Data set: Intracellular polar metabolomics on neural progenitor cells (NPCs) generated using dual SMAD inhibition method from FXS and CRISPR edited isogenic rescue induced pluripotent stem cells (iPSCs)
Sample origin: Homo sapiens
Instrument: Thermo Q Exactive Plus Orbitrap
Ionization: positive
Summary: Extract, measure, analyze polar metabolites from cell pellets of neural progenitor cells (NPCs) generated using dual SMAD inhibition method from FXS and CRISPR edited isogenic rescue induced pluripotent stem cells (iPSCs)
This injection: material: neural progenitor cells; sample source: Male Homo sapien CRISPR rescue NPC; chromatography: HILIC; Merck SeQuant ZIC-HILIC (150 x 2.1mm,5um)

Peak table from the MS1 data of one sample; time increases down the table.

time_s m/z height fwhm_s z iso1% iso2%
635 78.865 2.9e5 16 - - -
635 92.046 1.1e5 19 - - -
635 118.091 9.5e4 14 - - -
635 707.216 9.1e4 14 - - -
635 165.067 8.5e4 10 - - -
635 704.073 8.5e4 13 - - -
635 112.040 7.2e4 151 - - -
635 212.105 6.0e4 13 - - -
637 993.503 6.4e5 19 1 21 -
637 78.881 3.5e5 17 - - -
637 78.897 3.0e5 14 - - -
637 621.945 2.6e5 20 - - -
637 238.038 2.2e5 13 - - -
637 92.009 1.9e5 17 - - -
637 831.583 1.7e5 13 3 75 -
637 92.028 1.6e5 13 - - -
637 91.991 1.4e5 20 - - -
637 78.929 1.4e5 19 - - -
637 701.782 1.2e5 11 - - -
637 142.097 1.1e5 39 - - -
637 820.584 1.0e5 19 3 77 -
637 78.945 9.4e4 11 - - -
637 78.849 8.5e4 20 - - -
638 993.704 7.3e5 17 - - -
638 621.067 5.3e5 19 1 25 -
638 994.105 4.7e5 17 - - -
638 206.152 3.3e5 20 - - -
638 106.106 3.2e5 30 - - -
638 158.129 1.5e5 29 - - -
638 699.497 1.4e5 13 - - -
638 703.784 1.3e5 13 - - -
638 280.186 1.1e5 26 - - -
638 280.983 8.0e4 37 - - -
638 89.108 7.1e4 34 - - -
639 993.303 6.3e5 16 1 26 -
639 993.103 2.2e5 23 - - -
639 707.787 1.3e5 20 - - -
639 294.202 8.9e4 11 - - -
639 709.503 8.1e4 20 - - -
639 92.065 6.7e4 11 - - -
